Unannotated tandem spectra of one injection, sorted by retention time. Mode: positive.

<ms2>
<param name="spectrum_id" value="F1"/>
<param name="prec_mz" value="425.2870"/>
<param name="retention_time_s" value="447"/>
<ms2>
<Peak mz="83.0859" intensity="6"/>
<Peak mz="134.0672" intensity="7"/>
<Peak mz="147.1153" intensity="9"/>
<Peak mz="150.0303" intensity="7"/>
<Peak mz="159.1023" intensity="8"/>
<Peak mz="180.9897" intensity="12"/>
<Peak mz="191.1042" intensity="9"/>
<Peak mz="198.9962" intensity="10"/>
<Peak mz="205.1519" intensity="6"/>
<Peak mz="205.1974" intensity="7"/>
<Peak mz="325.1660" intensity="6"/>
<Peak mz="362.2967" intensity="7"/>
<Peak mz="385.1823" intensity="7"/>
<Peak mz="425.2881" intensity="100"/>
</ms2>
</ms2>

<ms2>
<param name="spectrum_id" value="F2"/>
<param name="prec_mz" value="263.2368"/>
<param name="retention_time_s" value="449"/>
<ms2>
<Peak mz="85.0636" intensity="22"/>
<Peak mz="91.0546" intensity="30"/>
<Peak mz="95.0864" intensity="32"/>
<Peak mz="97.9923" intensity="26"/>
<Peak mz="109.1001" intensity="28"/>
<Peak mz="119.0907" intensity="28"/>
<Peak mz="121.1015" intensity="33"/>
<Peak mz="179.1764" intensity="31"/>
<Peak mz="181.1571" intensity="21"/>
<Peak mz="191.2032" intensity="21"/>
<Peak mz="197.9581" intensity="23"/>
<Peak mz="205.2031" intensity="21"/>
<Peak mz="245.2245" intensity="55"/>
<Peak mz="263.2353" intensity="100"/>
</ms2>
</ms2>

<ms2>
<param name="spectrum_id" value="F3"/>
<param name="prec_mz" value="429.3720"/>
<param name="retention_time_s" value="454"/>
<ms2>
<Peak mz="109.1251" intensity="15"/>
<Peak mz="137.1392" intensity="14"/>
<Peak mz="149.1322" intensity="27"/>
<Peak mz="213.1643" intensity="14"/>
<Peak mz="270.1986" intensity="13"/>
<Peak mz="275.2720" intensity="13"/>
<Peak mz="298.2742" intensity="16"/>
<Peak mz="357.2667" intensity="19"/>
<Peak mz="393.3663" intensity="18"/>
<Peak mz="409.3458" intensity="19"/>
<Peak mz="411.3626" intensity="38"/>
<Peak mz="427.3016" intensity="30"/>
<Peak mz="427.3533" intensity="17"/>
<Peak mz="429.3686" intensity="100"/>
</ms2>
</ms2>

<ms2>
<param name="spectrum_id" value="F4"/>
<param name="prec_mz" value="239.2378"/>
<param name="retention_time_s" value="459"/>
<ms2>
<Peak mz="81.0692" intensity="24"/>
<Peak mz="83.0855" intensity="72"/>
<Peak mz="85.1009" intensity="100"/>
<Peak mz="95.0854" intensity="78"/>
<Peak mz="97.1028" intensity="32"/>
<Peak mz="109.1016" intensity="95"/>
<Peak mz="111.1167" intensity="26"/>
<Peak mz="113.1340" intensity="26"/>
<Peak mz="123.1166" intensity="49"/>
<Peak mz="127.1485" intensity="30"/>
<Peak mz="137.1327" intensity="57"/>
<Peak mz="163.0760" intensity="35"/>
<Peak mz="221.2279" intensity="37"/>
<Peak mz="239.2347" intensity="50"/>
</ms2>
</ms2>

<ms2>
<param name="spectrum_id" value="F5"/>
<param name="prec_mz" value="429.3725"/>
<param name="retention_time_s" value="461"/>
<ms2>
<Peak mz="157.1030" intensity="38"/>
<Peak mz="159.1213" intensity="45"/>
<Peak mz="229.1948" intensity="34"/>
<Peak mz="298.2802" intensity="39"/>
<Peak mz="309.2787" intensity="34"/>
<Peak mz="393.3477" intensity="57"/>
<Peak mz="410.3656" intensity="35"/>
<Peak mz="411.3273" intensity="41"/>
<Peak mz="411.3617" intensity="59"/>
<Peak mz="412.3274" intensity="35"/>
<Peak mz="412.3644" intensity="36"/>
<Peak mz="427.2997" intensity="53"/>
<Peak mz="427.3374" intensity="65"/>
<Peak mz="429.3713" intensity="100"/>
</ms2>
</ms2>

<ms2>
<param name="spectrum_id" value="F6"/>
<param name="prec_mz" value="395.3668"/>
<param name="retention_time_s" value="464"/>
<ms2>
<Peak mz="93.0710" intensity="20"/>
<Peak mz="95.0859" intensity="19"/>
<Peak mz="123.0476" intensity="15"/>
<Peak mz="133.0983" intensity="31"/>
<Peak mz="145.1006" intensity="19"/>
<Peak mz="157.1115" intensity="15"/>
<Peak mz="159.1172" intensity="27"/>
<Peak mz="179.1451" intensity="16"/>
<Peak mz="184.9899" intensity="19"/>
<Peak mz="199.1524" intensity="40"/>
<Peak mz="227.1784" intensity="20"/>
<Peak mz="275.2709" intensity="19"/>
<Peak mz="393.2953" intensity="19"/>
<Peak mz="395.3690" intensity="100"/>
</ms2>
</ms2>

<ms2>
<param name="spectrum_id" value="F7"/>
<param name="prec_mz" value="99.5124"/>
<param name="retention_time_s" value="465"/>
<ms2>
<Peak mz="87.0072" intensity="49"/>
<Peak mz="88.0039" intensity="40"/>
<Peak mz="90.5075" intensity="13"/>
<Peak mz="99.5115" intensity="100"/>
</ms2>
</ms2>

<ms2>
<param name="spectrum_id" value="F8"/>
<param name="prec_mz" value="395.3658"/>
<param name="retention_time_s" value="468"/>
<ms2>
<Peak mz="81.0705" intensity="15"/>
<Peak mz="109.1042" intensity="15"/>
<Peak mz="133.0860" intensity="23"/>
<Peak mz="133.1029" intensity="27"/>
<Peak mz="145.1021" intensity="28"/>
<Peak mz="175.1680" intensity="15"/>
<Peak mz="195.1221" intensity="21"/>
<Peak mz="205.1830" intensity="17"/>
<Peak mz="214.1666" intensity="15"/>
<Peak mz="214.2509" intensity="15"/>
<Peak mz="267.8962" intensity="19"/>
<Peak mz="275.2760" intensity="27"/>
<Peak mz="393.2999" intensity="36"/>
<Peak mz="395.3683" intensity="100"/>
</ms2>
</ms2>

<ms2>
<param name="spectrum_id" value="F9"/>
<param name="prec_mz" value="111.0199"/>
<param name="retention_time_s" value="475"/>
<ms2>
<Peak mz="87.0052" intensity="98"/>
<Peak mz="98.0099" intensity="87"/>
<Peak mz="100.9783" intensity="56"/>
<Peak mz="106.0158" intensity="100"/>
</ms2>
</ms2>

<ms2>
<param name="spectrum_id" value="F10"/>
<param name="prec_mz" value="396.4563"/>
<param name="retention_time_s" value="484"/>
<ms2>
<Peak mz="86.1027" intensity="4"/>
<Peak mz="134.1086" intensity="4"/>
<Peak mz="135.1419" intensity="5"/>
<Peak mz="141.0927" intensity="9"/>
<Peak mz="161.1324" intensity="7"/>
<Peak mz="179.1795" intensity="8"/>
<Peak mz="214.2518" intensity="5"/>
<Peak mz="228.2693" intensity="7"/>
<Peak mz="372.1822" intensity="4"/>
<Peak mz="377.2194" intensity="4"/>
<Peak mz="377.3232" intensity="8"/>
<Peak mz="378.3405" intensity="5"/>
<Peak mz="394.3578" intensity="4"/>
<Peak mz="396.4556" intensity="100"/>
</ms2>
</ms2>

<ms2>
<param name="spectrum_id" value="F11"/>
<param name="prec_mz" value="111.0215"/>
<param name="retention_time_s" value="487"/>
<ms2>
<Peak mz="98.5302" intensity="13"/>
<Peak mz="99.5089" intensity="100"/>
<Peak mz="101.0103" intensity="50"/>
<Peak mz="108.5153" intensity="68"/>
<Peak mz="109.0167" intensity="47"/>
<Peak mz="109.5179" intensity="54"/>
</ms2>
</ms2>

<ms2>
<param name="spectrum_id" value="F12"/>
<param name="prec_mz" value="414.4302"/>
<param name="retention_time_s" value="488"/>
<ms2>
<Peak mz="97.1002" intensity="15"/>
<Peak mz="98.1045" intensity="14"/>
<Peak mz="111.0817" intensity="15"/>
<Peak mz="123.0775" intensity="14"/>
<Peak mz="189.0842" intensity="15"/>
<Peak mz="195.1126" intensity="14"/>
<Peak mz="215.0113" intensity="15"/>
<Peak mz="225.1707" intensity="17"/>
<Peak mz="367.4534" intensity="16"/>
<Peak mz="385.3596" intensity="18"/>
<Peak mz="396.4179" intensity="33"/>
<Peak mz="397.3343" intensity="15"/>
<Peak mz="397.4255" intensity="27"/>
<Peak mz="414.4329" intensity="100"/>
</ms2>
</ms2>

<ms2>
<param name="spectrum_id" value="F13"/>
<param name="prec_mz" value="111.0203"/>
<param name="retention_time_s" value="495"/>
<ms2>
<Peak mz="84.0090" intensity="100"/>
<Peak mz="97.0088" intensity="97"/>
<Peak mz="100.0118" intensity="28"/>
<Peak mz="106.0138" intensity="76"/>
<Peak mz="109.0251" intensity="82"/>
<Peak mz="111.0167" intensity="71"/>
</ms2>
</ms2>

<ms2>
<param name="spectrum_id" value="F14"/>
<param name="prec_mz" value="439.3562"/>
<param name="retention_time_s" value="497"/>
<ms2>
<Peak mz="97.1049" intensity="5"/>
<Peak mz="107.0851" intensity="6"/>
<Peak mz="149.0603" intensity="22"/>
<Peak mz="149.1340" intensity="9"/>
<Peak mz="164.0857" intensity="5"/>
<Peak mz="175.1455" intensity="6"/>
<Peak mz="183.8993" intensity="6"/>
<Peak mz="201.1626" intensity="5"/>
<Peak mz="255.2311" intensity="18"/>
<Peak mz="267.1814" intensity="5"/>
<Peak mz="421.3535" intensity="9"/>
<Peak mz="437.2840" intensity="5"/>
<Peak mz="437.3401" intensity="6"/>
<Peak mz="439.3553" intensity="100"/>
</ms2>
</ms2>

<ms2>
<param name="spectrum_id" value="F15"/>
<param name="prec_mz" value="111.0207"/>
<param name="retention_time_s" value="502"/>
<ms2>
<Peak mz="90.5074" intensity="25"/>
<Peak mz="99.5134" intensity="100"/>
<Peak mz="99.5630" intensity="11"/>
<Peak mz="99.8409" intensity="6"/>
<Peak mz="102.9557" intensity="23"/>
<Peak mz="108.5186" intensity="26"/>
<Peak mz="109.0275" intensity="6"/>
</ms2>
</ms2>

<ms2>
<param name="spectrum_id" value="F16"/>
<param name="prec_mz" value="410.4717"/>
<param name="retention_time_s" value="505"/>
<ms2>
<Peak mz="125.8731" intensity="3"/>
<Peak mz="133.1115" intensity="3"/>
<Peak mz="159.1224" intensity="3"/>
<Peak mz="173.1587" intensity="3"/>
<Peak mz="179.1824" intensity="3"/>
<Peak mz="226.2461" intensity="3"/>
<Peak mz="228.2740" intensity="3"/>
<Peak mz="240.2498" intensity="3"/>
<Peak mz="242.2836" intensity="5"/>
<Peak mz="352.3128" intensity="4"/>
<Peak mz="400.2485" intensity="3"/>
<Peak mz="402.4678" intensity="3"/>
<Peak mz="408.1138" intensity="4"/>
<Peak mz="410.4722" intensity="100"/>
</ms2>
</ms2>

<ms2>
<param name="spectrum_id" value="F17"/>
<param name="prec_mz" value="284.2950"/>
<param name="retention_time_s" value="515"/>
<ms2>
<Peak mz="87.0814" intensity="34"/>
<Peak mz="109.1013" intensity="30"/>
<Peak mz="208.0810" intensity="28"/>
<Peak mz="212.8772" intensity="36"/>
<Peak mz="226.2251" intensity="51"/>
<Peak mz="230.8653" intensity="35"/>
<Peak mz="233.9025" intensity="29"/>
<Peak mz="249.1341" intensity="31"/>
<Peak mz="259.9104" intensity="36"/>
<Peak mz="261.8940" intensity="45"/>
<Peak mz="265.1445" intensity="34"/>
<Peak mz="267.1553" intensity="28"/>
<Peak mz="267.2592" intensity="41"/>
<Peak mz="284.2935" intensity="100"/>
</ms2>
</ms2>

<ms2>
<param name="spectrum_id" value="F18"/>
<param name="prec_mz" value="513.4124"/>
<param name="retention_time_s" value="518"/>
<ms2>
<Peak mz="89.0607" intensity="6"/>
<Peak mz="99.0793" intensity="5"/>
<Peak mz="108.0882" intensity="6"/>
<Peak mz="117.0912" intensity="7"/>
<Peak mz="149.0943" intensity="5"/>
<Peak mz="166.1291" intensity="6"/>
<Peak mz="175.1367" intensity="5"/>
<Peak mz="193.1256" intensity="6"/>
<Peak mz="195.1516" intensity="5"/>
<Peak mz="226.2220" intensity="5"/>
<Peak mz="245.1898" intensity="5"/>
<Peak mz="262.1940" intensity="5"/>
<Peak mz="511.3950" intensity="8"/>
<Peak mz="513.4107" intensity="100"/>
</ms2>
</ms2>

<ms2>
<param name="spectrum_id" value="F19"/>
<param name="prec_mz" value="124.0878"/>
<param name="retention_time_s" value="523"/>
<ms2>
<Peak mz="95.0473" intensity="5"/>
<Peak mz="106.0734" intensity="6"/>
<Peak mz="124.0887" intensity="100"/>
</ms2>
</ms2>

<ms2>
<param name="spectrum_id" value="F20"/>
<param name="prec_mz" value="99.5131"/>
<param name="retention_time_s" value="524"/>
<ms2>
<Peak mz="82.0310" intensity="100"/>
<Peak mz="97.0110" intensity="84"/>
</ms2>
</ms2>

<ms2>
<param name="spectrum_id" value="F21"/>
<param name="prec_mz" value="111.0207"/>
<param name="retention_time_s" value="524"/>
<ms2>
<Peak mz="98.0100" intensity="100"/>
</ms2>
</ms2>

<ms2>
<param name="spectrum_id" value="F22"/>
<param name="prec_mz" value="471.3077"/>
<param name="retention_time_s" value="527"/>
<ms2>
<Peak mz="115.1451" intensity="12"/>
<Peak mz="132.1017" intensity="12"/>
<Peak mz="172.1179" intensity="38"/>
<Peak mz="173.1192" intensity="10"/>
<Peak mz="219.0114" intensity="13"/>
<Peak mz="223.1882" intensity="11"/>
<Peak mz="225.0393" intensity="13"/>
<Peak mz="298.2107" intensity="12"/>
<Peak mz="314.0845" intensity="13"/>
<Peak mz="314.1796" intensity="11"/>
<Peak mz="361.4002" intensity="14"/>
<Peak mz="433.7940" intensity="11"/>
<Peak mz="469.3859" intensity="10"/>
<Peak mz="471.3075" intensity="100"/>
</ms2>
</ms2>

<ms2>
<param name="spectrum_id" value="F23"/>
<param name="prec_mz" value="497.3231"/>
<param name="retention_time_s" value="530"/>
<ms2>
<Peak mz="93.0728" intensity="12"/>
<Peak mz="179.1103" intensity="13"/>
<Peak mz="184.1363" intensity="10"/>
<Peak mz="187.0286" intensity="10"/>
<Peak mz="194.0892" intensity="12"/>
<Peak mz="195.1208" intensity="13"/>
<Peak mz="200.1203" intensity="12"/>
<Peak mz="227.0329" intensity="11"/>
<Peak mz="368.1967" intensity="11"/>
<Peak mz="395.2090" intensity="11"/>
<Peak mz="463.4132" intensity="11"/>
<Peak mz="495.2355" intensity="10"/>
<Peak mz="495.5741" intensity="28"/>
<Peak mz="497.3232" intensity="100"/>
</ms2>
</ms2>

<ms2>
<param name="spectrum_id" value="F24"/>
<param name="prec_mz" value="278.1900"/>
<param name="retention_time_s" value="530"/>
<ms2>
<Peak mz="91.0538" intensity="12"/>
<Peak mz="93.0670" intensity="10"/>
<Peak mz="105.0743" intensity="10"/>
<Peak mz="117.0709" intensity="14"/>
<Peak mz="121.1015" intensity="11"/>
<Peak mz="179.0796" intensity="10"/>
<Peak mz="204.0882" intensity="12"/>
<Peak mz="205.0998" intensity="17"/>
<Peak mz="218.1051" intensity="18"/>
<Peak mz="231.1007" intensity="11"/>
<Peak mz="233.1340" intensity="32"/>
<Peak mz="234.1479" intensity="10"/>
<Peak mz="251.9090" intensity="11"/>
<Peak mz="278.1893" intensity="100"/>
</ms2>
</ms2>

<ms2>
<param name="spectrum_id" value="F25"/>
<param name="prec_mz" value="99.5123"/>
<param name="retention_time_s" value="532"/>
<ms2>
<Peak mz="82.9609" intensity="90"/>
<Peak mz="97.0088" intensity="100"/>
<Peak mz="99.5134" intensity="90"/>
</ms2>
</ms2>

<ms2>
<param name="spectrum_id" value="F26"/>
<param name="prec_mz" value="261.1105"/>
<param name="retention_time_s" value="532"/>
<ms2>
<Peak mz="123.0916" intensity="73"/>
<Peak mz="149.0990" intensity="60"/>
<Peak mz="181.2130" intensity="92"/>
<Peak mz="204.0769" intensity="95"/>
<Peak mz="215.8924" intensity="53"/>
<Peak mz="216.1349" intensity="72"/>
<Peak mz="225.1467" intensity="87"/>
<Peak mz="227.1647" intensity="92"/>
<Peak mz="227.1857" intensity="100"/>
<Peak mz="231.8992" intensity="53"/>
<Peak mz="233.8468" intensity="57"/>
<Peak mz="233.9046" intensity="50"/>
<Peak mz="243.2108" intensity="97"/>
<Peak mz="245.8936" intensity="55"/>
</ms2>
</ms2>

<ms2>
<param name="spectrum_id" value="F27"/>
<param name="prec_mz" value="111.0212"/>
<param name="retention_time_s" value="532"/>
<ms2>
<Peak mz="86.9403" intensity="14"/>
<Peak mz="89.0006" intensity="86"/>
<Peak mz="92.8983" intensity="65"/>
<Peak mz="97.0079" intensity="100"/>
<Peak mz="98.9620" intensity="96"/>
<Peak mz="100.0137" intensity="80"/>
<Peak mz="100.1092" intensity="46"/>
<Peak mz="100.1370" intensity="40"/>
<Peak mz="100.9483" intensity="71"/>
<Peak mz="109.0237" intensity="94"/>
<Peak mz="109.1333" intensity="29"/>
</ms2>
</ms2>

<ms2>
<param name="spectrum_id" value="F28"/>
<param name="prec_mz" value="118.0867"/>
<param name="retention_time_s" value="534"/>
<ms2>
<Peak mz="101.0602" intensity="9"/>
<Peak mz="110.0469" intensity="15"/>
<Peak mz="118.0875" intensity="100"/>
</ms2>
</ms2>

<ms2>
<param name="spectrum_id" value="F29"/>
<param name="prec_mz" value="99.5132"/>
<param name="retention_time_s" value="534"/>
<ms2>
<Peak mz="82.0669" intensity="100"/>
<Peak mz="97.0107" intensity="74"/>
</ms2>
</ms2>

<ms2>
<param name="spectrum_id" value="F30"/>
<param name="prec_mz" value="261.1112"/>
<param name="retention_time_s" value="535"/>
<ms2>
<Peak mz="117.9285" intensity="23"/>
<Peak mz="125.8574" intensity="8"/>
<Peak mz="127.1184" intensity="83"/>
<Peak mz="152.8804" intensity="60"/>
<Peak mz="165.1210" intensity="18"/>
<Peak mz="176.1008" intensity="53"/>
<Peak mz="184.0985" intensity="57"/>
<Peak mz="236.2974" intensity="100"/>
<Peak mz="244.0952" intensity="51"/>
<Peak mz="248.0274" intensity="55"/>
</ms2>
</ms2>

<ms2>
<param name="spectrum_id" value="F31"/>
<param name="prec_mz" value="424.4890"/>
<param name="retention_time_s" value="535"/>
<ms2>
<Peak mz="114.9021" intensity="4"/>
<Peak mz="159.0972" intensity="4"/>
<Peak mz="171.1423" intensity="4"/>
<Peak mz="180.9889" intensity="4"/>
<Peak mz="209.0770" intensity="5"/>
<Peak mz="215.8048" intensity="4"/>
<Peak mz="229.2710" intensity="4"/>
<Peak mz="233.1179" intensity="4"/>
<Peak mz="242.2845" intensity="7"/>
<Peak mz="243.2883" intensity="6"/>
<Peak mz="246.8829" intensity="4"/>
<Peak mz="261.2901" intensity="4"/>
<Peak mz="422.9772" intensity="4"/>
<Peak mz="424.4889" intensity="100"/>
</ms2>
</ms2>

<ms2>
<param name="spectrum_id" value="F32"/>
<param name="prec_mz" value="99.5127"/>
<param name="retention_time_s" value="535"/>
<ms2>
<Peak mz="97.0127" intensity="10"/>
<Peak mz="99.5114" intensity="100"/>
</ms2>
</ms2>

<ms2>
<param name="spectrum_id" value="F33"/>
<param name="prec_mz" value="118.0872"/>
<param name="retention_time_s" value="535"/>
<ms2>
<Peak mz="75.8779" intensity="14"/>
<Peak mz="100.1112" intensity="2"/>
<Peak mz="118.0864" intensity="100"/>
</ms2>
</ms2>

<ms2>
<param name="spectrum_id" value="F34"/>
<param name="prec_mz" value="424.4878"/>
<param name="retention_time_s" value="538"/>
<ms2>
<Peak mz="89.0607" intensity="3"/>
<Peak mz="98.9866" intensity="3"/>
<Peak mz="116.0685" intensity="3"/>
<Peak mz="117.0967" intensity="3"/>
<Peak mz="133.0815" intensity="3"/>
<Peak mz="180.9891" intensity="11"/>
<Peak mz="228.2680" intensity="6"/>
<Peak mz="229.2670" intensity="3"/>
<Peak mz="237.0609" intensity="3"/>
<Peak mz="242.2826" intensity="3"/>
<Peak mz="243.2945" intensity="3"/>
<Peak mz="256.2958" intensity="4"/>
<Peak mz="293.1200" intensity="3"/>
<Peak mz="424.4874" intensity="100"/>
</ms2>
</ms2>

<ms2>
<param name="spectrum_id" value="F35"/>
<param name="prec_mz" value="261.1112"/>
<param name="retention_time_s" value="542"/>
<ms2>
<Peak mz="101.0681" intensity="17"/>
<Peak mz="127.0756" intensity="26"/>
<Peak mz="164.8476" intensity="10"/>
<Peak mz="184.1010" intensity="15"/>
<Peak mz="184.8814" intensity="10"/>
<Peak mz="187.1208" intensity="21"/>
<Peak mz="196.9633" intensity="16"/>
<Peak mz="209.1572" intensity="20"/>
<Peak mz="209.9342" intensity="19"/>
<Peak mz="225.1883" intensity="12"/>
<Peak mz="227.1615" intensity="20"/>
<Peak mz="243.1175" intensity="14"/>
<Peak mz="252.2812" intensity="21"/>
<Peak mz="261.1123" intensity="100"/>
</ms2>
</ms2>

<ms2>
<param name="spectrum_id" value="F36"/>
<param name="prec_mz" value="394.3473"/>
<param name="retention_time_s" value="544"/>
<ms2>
<Peak mz="89.0588" intensity="6"/>
<Peak mz="118.0840" intensity="6"/>
<Peak mz="124.0883" intensity="5"/>
<Peak mz="145.0991" intensity="5"/>
<Peak mz="185.1627" intensity="6"/>
<Peak mz="195.1218" intensity="8"/>
<Peak mz="247.8989" intensity="5"/>
<Peak mz="267.8018" intensity="5"/>
<Peak mz="271.1534" intensity="5"/>
<Peak mz="348.2791" intensity="5"/>
<Peak mz="375.2489" intensity="5"/>
<Peak mz="377.3264" intensity="17"/>
<Peak mz="392.1612" intensity="6"/>
<Peak mz="394.3460" intensity="100"/>
</ms2>
</ms2>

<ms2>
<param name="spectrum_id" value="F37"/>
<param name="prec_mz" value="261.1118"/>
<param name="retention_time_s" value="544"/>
<ms2>
<Peak mz="99.0439" intensity="85"/>
<Peak mz="123.0806" intensity="89"/>
<Peak mz="123.9400" intensity="87"/>
<Peak mz="128.0772" intensity="98"/>
<Peak mz="152.0359" intensity="56"/>
<Peak mz="164.9192" intensity="64"/>
<Peak mz="184.1024" intensity="72"/>
<Peak mz="192.8752" intensity="70"/>
<Peak mz="197.1560" intensity="51"/>
<Peak mz="227.1586" intensity="100"/>
<Peak mz="243.0898" intensity="54"/>
<Peak mz="243.1704" intensity="59"/>
<Peak mz="244.1665" intensity="59"/>
<Peak mz="259.1766" intensity="75"/>
</ms2>
</ms2>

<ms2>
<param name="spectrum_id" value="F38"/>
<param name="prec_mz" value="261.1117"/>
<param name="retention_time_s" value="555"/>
<ms2>
<Peak mz="107.0869" intensity="14"/>
<Peak mz="113.0598" intensity="14"/>
<Peak mz="137.0971" intensity="17"/>
<Peak mz="139.0874" intensity="5"/>
<Peak mz="167.0757" intensity="5"/>
<Peak mz="183.1071" intensity="11"/>
<Peak mz="187.1209" intensity="12"/>
<Peak mz="201.1170" intensity="13"/>
<Peak mz="204.8499" intensity="11"/>
<Peak mz="228.2145" intensity="12"/>
<Peak mz="261.1124" intensity="100"/>
</ms2>
</ms2>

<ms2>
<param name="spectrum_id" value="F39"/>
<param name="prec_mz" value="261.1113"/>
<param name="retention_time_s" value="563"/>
<ms2>
<Peak mz="112.0729" intensity="13"/>
<Peak mz="119.0886" intensity="12"/>
<Peak mz="125.0981" intensity="11"/>
<Peak mz="154.0824" intensity="13"/>
<Peak mz="184.0960" intensity="8"/>
<Peak mz="203.0588" intensity="11"/>
<Peak mz="203.1919" intensity="13"/>
<Peak mz="204.1736" intensity="6"/>
<Peak mz="207.1356" intensity="9"/>
<Peak mz="231.8026" intensity="14"/>
<Peak mz="237.8924" intensity="9"/>
<Peak mz="244.0984" intensity="9"/>
<Peak mz="246.7363" intensity="6"/>
<Peak mz="261.1125" intensity="100"/>
</ms2>
</ms2>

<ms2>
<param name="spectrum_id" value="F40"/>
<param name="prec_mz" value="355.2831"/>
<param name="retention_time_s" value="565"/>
<ms2>
<Peak mz="117.0968" intensity="7"/>
<Peak mz="163.0762" intensity="5"/>
<Peak mz="170.0778" intensity="6"/>
<Peak mz="226.9493" intensity="7"/>
<Peak mz="242.1859" intensity="5"/>
<Peak mz="259.1321" intensity="8"/>
<Peak mz="298.9840" intensity="5"/>
<Peak mz="307.0886" intensity="7"/>
<Peak mz="316.1883" intensity="5"/>
<Peak mz="317.2071" intensity="7"/>
<Peak mz="353.0764" intensity="12"/>
<Peak mz="353.2164" intensity="6"/>
<Peak mz="353.2687" intensity="6"/>
<Peak mz="355.2823" intensity="100"/>
</ms2>
</ms2>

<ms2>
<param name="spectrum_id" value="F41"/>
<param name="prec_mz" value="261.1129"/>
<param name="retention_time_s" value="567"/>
<ms2>
<Peak mz="159.0924" intensity="12"/>
<Peak mz="166.0677" intensity="14"/>
<Peak mz="207.1357" intensity="11"/>
<Peak mz="210.8950" intensity="14"/>
<Peak mz="225.1470" intensity="11"/>
<Peak mz="225.1828" intensity="8"/>
<Peak mz="261.1143" intensity="100"/>
</ms2>
</ms2>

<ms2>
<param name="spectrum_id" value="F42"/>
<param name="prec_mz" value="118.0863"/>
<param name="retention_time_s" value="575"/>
<ms2>
<Peak mz="106.0794" intensity="25"/>
<Peak mz="118.0872" intensity="100"/>
</ms2>
</ms2>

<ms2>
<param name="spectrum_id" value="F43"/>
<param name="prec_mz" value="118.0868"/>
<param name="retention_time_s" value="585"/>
<ms2>
<Peak mz="97.1068" intensity="14"/>
<Peak mz="97.2381" intensity="12"/>
<Peak mz="118.0880" intensity="100"/>
</ms2>
</ms2>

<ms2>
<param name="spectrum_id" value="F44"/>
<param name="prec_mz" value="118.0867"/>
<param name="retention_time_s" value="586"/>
<ms2>
<Peak mz="84.9206" intensity="12"/>
<Peak mz="118.0868" intensity="100"/>
</ms2>
</ms2>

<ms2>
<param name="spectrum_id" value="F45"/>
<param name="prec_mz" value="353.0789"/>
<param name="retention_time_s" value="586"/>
<ms2>
<Peak mz="95.1014" intensity="50"/>
<Peak mz="100.1092" intensity="40"/>
<Peak mz="114.0895" intensity="33"/>
<Peak mz="152.0973" intensity="40"/>
<Peak mz="173.1559" intensity="34"/>
<Peak mz="203.1068" intensity="31"/>
<Peak mz="205.0835" intensity="39"/>
<Peak mz="208.1037" intensity="50"/>
<Peak mz="230.1377" intensity="35"/>
<Peak mz="305.2726" intensity="44"/>
<Peak mz="351.1358" intensity="38"/>
<Peak mz="351.1848" intensity="90"/>
<Peak mz="351.2155" intensity="100"/>
<Peak mz="353.0797" intensity="80"/>
</ms2>
</ms2>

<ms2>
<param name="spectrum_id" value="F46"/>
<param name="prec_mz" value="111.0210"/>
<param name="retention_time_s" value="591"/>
<ms2>
<Peak mz="110.0711" intensity="100"/>
<Peak mz="110.9100" intensity="14"/>
<Peak mz="111.0566" intensity="59"/>
<Peak mz="111.0954" intensity="88"/>
</ms2>
</ms2>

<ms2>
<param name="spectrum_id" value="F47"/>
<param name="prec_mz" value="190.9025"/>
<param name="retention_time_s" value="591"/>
<ms2>
<Peak mz="80.0233" intensity="9"/>
<Peak mz="82.9610" intensity="9"/>
<Peak mz="104.0073" intensity="40"/>
<Peak mz="105.0704" intensity="88"/>
<Peak mz="128.9970" intensity="87"/>
<Peak mz="135.0728" intensity="75"/>
<Peak mz="145.9771" intensity="78"/>
<Peak mz="147.0190" intensity="100"/>
<Peak mz="157.9735" intensity="67"/>
</ms2>
</ms2>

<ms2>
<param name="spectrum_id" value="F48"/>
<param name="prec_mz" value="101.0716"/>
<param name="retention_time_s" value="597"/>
<ms2>
<Peak mz="82.9446" intensity="19"/>
<Peak mz="97.0108" intensity="25"/>
<Peak mz="101.0717" intensity="100"/>
</ms2>
</ms2>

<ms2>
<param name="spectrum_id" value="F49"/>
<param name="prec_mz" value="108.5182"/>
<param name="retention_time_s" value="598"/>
<ms2>
<Peak mz="86.0095" intensity="27"/>
<Peak mz="87.0035" intensity="76"/>
<Peak mz="89.0081" intensity="21"/>
<Peak mz="89.9386" intensity="24"/>
<Peak mz="91.0888" intensity="17"/>
<Peak mz="91.9808" intensity="6"/>
<Peak mz="96.0118" intensity="36"/>
<Peak mz="97.8525" intensity="16"/>
<Peak mz="98.0159" intensity="100"/>
<Peak mz="98.9370" intensity="13"/>
<Peak mz="98.9608" intensity="16"/>
<Peak mz="99.9461" intensity="23"/>
<Peak mz="100.1350" intensity="23"/>
<Peak mz="102.0398" intensity="10"/>
</ms2>
</ms2>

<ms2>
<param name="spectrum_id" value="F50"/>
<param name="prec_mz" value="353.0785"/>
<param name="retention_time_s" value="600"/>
<ms2>
<Peak mz="105.0314" intensity="91"/>
<Peak mz="186.9333" intensity="78"/>
<Peak mz="190.8705" intensity="70"/>
<Peak mz="248.0115" intensity="83"/>
<Peak mz="248.8951" intensity="67"/>
<Peak mz="256.8232" intensity="79"/>
<Peak mz="266.8299" intensity="92"/>
<Peak mz="306.8791" intensity="73"/>
<Peak mz="313.1409" intensity="65"/>
<Peak mz="320.3584" intensity="83"/>
<Peak mz="327.3488" intensity="100"/>
<Peak mz="328.8035" intensity="68"/>
<Peak mz="329.2578" intensity="67"/>
<Peak mz="351.1191" intensity="68"/>
</ms2>
</ms2>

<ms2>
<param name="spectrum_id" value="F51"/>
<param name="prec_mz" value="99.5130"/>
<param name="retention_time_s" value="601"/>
<ms2>
<Peak mz="77.9987" intensity="14"/>
<Peak mz="79.9094" intensity="4"/>
<Peak mz="80.0001" intensity="5"/>
<Peak mz="80.9560" intensity="4"/>
<Peak mz="82.9948" intensity="7"/>
<Peak mz="86.8958" intensity="4"/>
<Peak mz="87.0039" intensity="100"/>
<Peak mz="88.0046" intensity="13"/>
<Peak mz="89.0017" intensity="12"/>
<Peak mz="90.0065" intensity="9"/>
<Peak mz="90.9482" intensity="10"/>
<Peak mz="96.0099" intensity="45"/>
<Peak mz="97.0098" intensity="18"/>
<Peak mz="98.0068" intensity="4"/>
</ms2>
</ms2>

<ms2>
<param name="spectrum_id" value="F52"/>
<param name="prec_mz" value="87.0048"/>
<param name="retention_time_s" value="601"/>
<ms2>
<Peak mz="77.9999" intensity="13"/>
<Peak mz="87.0043" intensity="100"/>
</ms2>
</ms2>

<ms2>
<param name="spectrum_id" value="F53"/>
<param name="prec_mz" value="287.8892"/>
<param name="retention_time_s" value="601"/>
<ms2>
<Peak mz="159.9785" intensity="11"/>
<Peak mz="172.8613" intensity="17"/>
<Peak mz="172.8996" intensity="11"/>
<Peak mz="190.8753" intensity="28"/>
<Peak mz="222.8673" intensity="12"/>
<Peak mz="226.8908" intensity="27"/>
<Peak mz="236.8808" intensity="14"/>
<Peak mz="246.8614" intensity="24"/>
<Peak mz="254.8858" intensity="22"/>
<Peak mz="264.8727" intensity="41"/>
<Peak mz="266.0027" intensity="12"/>
<Peak mz="266.9118" intensity="15"/>
<Peak mz="282.8845" intensity="100"/>
<Peak mz="283.8833" intensity="11"/>
</ms2>
</ms2>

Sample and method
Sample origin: Homo sapiens
Acquired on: maXis
Preparation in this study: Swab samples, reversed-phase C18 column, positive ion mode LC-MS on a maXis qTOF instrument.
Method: C18 column, positive mode, maXis
Material: swab, ear
Study: Surferbiome Morocco
Keywords: surferbiome, americangut
Accession: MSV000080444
